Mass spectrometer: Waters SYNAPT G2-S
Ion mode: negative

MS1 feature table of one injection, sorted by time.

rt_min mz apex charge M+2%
8.48 247.8928 9.8e1 - -
8.50 201.9885 1.3e2 - -
8.50 229.8725 1.1e2 - -
8.52 254.9150 2.5e2 - -
8.54 295.6085 2.4e2 - -
8.54 206.8965 2.0e2 - -
8.54 210.9472 1.5e2 - -
8.55 908.7259 1.0e2 - -
8.57 177.9024 2.5e2 - -
8.57 230.9958 1.7e2 - -
8.57 245.8575 1.6e2 - -
8.57 397.8584 1.2e2 - -
8.59 122.0324 1.5e2 - -
8.59 514.2857 1.4e2 - -
8.60 403.1956 2.5e2 - -
8.60 323.8535 1.8e2 - -
8.60 294.8822 1.4e2 - -
8.60 209.0767 1.2e2 - -
8.62 178.9485 1.4e2 - -
8.64 305.9131 1.0e2 - -
8.69 187.0968 2.4e2 - -
8.69 154.9468 1.9e2 - -
8.71 166.9234 1.7e2 - -
8.71 209.0797 1.6e2 - -
8.71 278.9158 1.2e2 - -
8.72 438.9934 9.5e1 - -
8.76 310.9277 2.0e2 - -
8.76 201.9891 1.5e2 - -
8.78 168.9882 1.0e2 - -
8.80 118.9660 2.1e2 - -
8.80 120.9370 1.4e2 - -
8.80 136.9837 1.4e2 - -
8.82 125.0976 1.5e2 - -
8.84 167.9175 2.3e2 - -
8.84 101.9409 2.1e2 - -
8.84 265.8260 1.6e2 - -
8.86 233.0947 1.6e2 - -
8.86 397.2238 1.5e2 - -
8.86 254.9163 1.3e2 - -
8.87 411.9775 2.2e2 - -
8.87 185.0264 1.5e2 - -
8.87 316.8866 1.4e2 - -
8.89 439.1968 1.9e2 - -
8.89 149.0234 1.2e2 - -
8.91 292.9130 8.3e1 - -
8.92 499.1725 1.4e2 - -
8.92 224.9383 1.4e2 - -
8.92 196.9840 1.3e2 - -
8.92 159.8924 1.2e2 - -
8.94 274.8836 2.3e2 - -
8.94 185.8837 1.8e2 - -
8.94 148.8993 1.4e2 - -
8.94 245.5627 1.1e2 - -
8.96 172.9759 1.9e2 - -
8.96 261.8459 1.7e2 - -
8.96 425.2549 1.2e2 - -
8.96 136.9326 1.2e2 - -
8.96 617.2236 9.9e1 - -
8.96 146.9386 9.5e1 - -
8.99 278.9129 2.0e2 - -
8.99 403.2322 1.8e2 - -
8.99 168.9897 1.2e2 - -
8.99 514.2825 1.1e2 - -
9.01 595.2401 1.6e2 - -
9.03 387.2019 1.5e2 - -
9.03 439.2252 1.1e2 - -
9.04 279.8573 1.9e2 - -
9.04 230.9958 1.5e2 - -
9.04 171.9475 1.0e2 - -
9.04 120.9376 1.0e2 - -
9.08 297.6150 2.6e2 - -
9.08 326.1858 2.1e2 - -
9.10 487.2171 2.0e2 - -
9.11 166.9244 2.2e2 - -
9.11 154.9473 1.3e2 - -
9.11 136.8917 1.2e2 - -
9.14 199.8494 9.3e1 - -
9.16 309.0991 2.5e2 - -
9.16 271.8731 1.5e2 - -
9.16 149.0237 1.3e2 - -
9.16 159.8911 1.1e2 - -
9.16 401.0340 1.0e2 - -
9.16 248.9619 9.6e1 - -
9.18 230.9948 1.5e2 - -
9.19 118.9254 1.5e2 - -
9.19 439.0325 1.4e2 - -
9.19 397.2212 1.4e2 - -
9.19 114.9330 1.2e2 - -
9.21 185.8828 1.5e2 - -
9.21 196.9832 1.2e2 - -
9.21 184.9026 1.2e2 - -
9.23 176.0174 1.3e2 - -
9.24 267.1425 2.2e2 - -
9.24 118.9661 2.0e2 - -
9.24 172.9755 9.8e1 - -
9.26 301.1642 2.4e2 - -
9.26 166.9234 1.3e2 - -
9.26 168.9875 1.2e2 - -
9.26 156.8914 1.1e2 - -
9.28 180.9726 2.6e2 - -
9.28 310.9300 2.2e2 - -
9.28 294.1797 1.2e2 - -
9.30 265.8245 2.2e2 - -
9.30 209.0799 1.9e2 - -
9.30 311.1700 1.5e2 - -
9.30 514.2825 1.3e2 - -
9.30 294.8825 1.3e2 - -
9.31 232.9133 1.2e2 - -
9.31 439.1339 1.0e2 - -
9.33 510.9925 2.7e2 - -
9.33 594.2320 1.8e2 - -
9.33 171.9466 9.4e1 - -
9.36 401.2168 2.5e2 - -
9.36 279.8555 1.9e2 - -
9.36 401.0305 1.6e2 - -
9.38 206.8965 2.6e2 - -
9.40 441.2485 9.6e1 - -
9.42 395.1054 2.0e2 - -
9.42 224.9371 1.6e2 - -
9.42 291.8811 1.5e2 - -
9.42 248.9022 1.5e2 - -
9.42 245.5642 1.4e2 - -
9.42 343.9109 1.1e2 - -
9.43 301.1635 2.5e2 - -
9.43 248.9589 2.0e2 - -
9.45 307.1570 2.4e2 - -
9.48 378.9164 1.8e2 - -
9.48 342.2273 1.6e2 - -
9.48 246.8848 1.2e2 - -
9.48 307.1935 1.1e2 - -
9.48 259.9916 9.9e1 - -
9.48 215.0005 8.1e1 - -
9.50 289.8841 1.9e2 - -
9.50 235.9252 1.3e2 - -
9.50 136.9836 9.9e1 - -
9.50 168.9889 9.5e1 - -
9.51 327.2168 1.4e2 - -
9.51 322.8856 8.5e1 - -
9.51 176.9599 8.3e1 - -
9.55 172.8862 2.0e2 - -
9.55 118.9269 1.5e2 - -
9.56 221.0824 1.9e2 - -
9.56 393.1683 1.5e2 - -
9.56 196.9845 1.4e2 - -
9.58 185.0254 1.2e2 - -
9.58 471.2222 9.7e1 - -
9.60 136.8927 1.7e2 - -
9.62 311.1835 2.1e2 - -
9.62 278.9130 1.3e2 - -
9.62 251.0944 1.1e2 - -
9.62 312.1683 7.4e1 - -
9.63 295.6075 2.3e2 - -
9.63 162.9540 1.4e2 - -
9.63 122.0318 1.3e2 - -
9.63 265.8273 1.2e2 - -
9.65 208.9594 2.6e2 - -
9.67 199.8502 1.1e2 - -
9.68 339.8668 1.5e2 - -
9.68 154.9462 1.3e2 - -
9.70 353.1983 2.7e2 - -
9.70 393.1714 1.9e2 - -
9.70 171.9469 1.2e2 - -
9.72 175.9589 2.0e2 - -
9.72 279.1234 1.4e2 - -
9.74 184.9499 1.6e2 - -
9.74 307.1931 1.1e2 - -
9.74 185.8845 9.9e1 - -
9.75 401.0336 2.5e2 - -
9.75 172.9765 1.0e2 - -
9.75 269.0838 9.0e1 - -
9.75 360.2375 8.8e1 - -
9.77 285.2053 1.9e2 - -
9.77 323.8522 1.3e2 - -
9.82 162.9544 1.3e2 - -
9.83 102.9331 1.3e2 - -
9.83 447.2602 1.0e2 - -
9.83 131.9697 9.9e1 - -
9.85 514.2798 2.2e2 - -
9.85 322.8837 1.3e2 - -
9.87 266.0041 2.7e2 - -
9.87 209.0805 2.3e2 - -
9.87 267.1409 1.8e2 - -
9.87 136.8924 1.3e2 - -
9.87 335.1869 1.2e2 - -
9.87 395.1018 9.7e1 - -
9.87 322.2130 6.5e1 - -
9.88 313.2380 2.2e2 - -
9.88 285.1695 2.1e2 - -
9.88 199.8504 1.8e2 - -
9.88 324.8613 1.5e2 - -
9.90 290.0615 2.1e2 - -
9.90 351.2148 2.0e2 - -
9.90 172.9757 1.7e2 - -
9.90 149.9078 1.3e2 - -
9.90 159.8921 1.3e2 - -
9.90 381.2320 1.1e2 - -
9.90 102.9569 1.1e2 - -
9.92 321.1313 1.7e2 - -
9.92 156.8908 1.6e2 - -
9.92 232.9226 1.3e2 - -
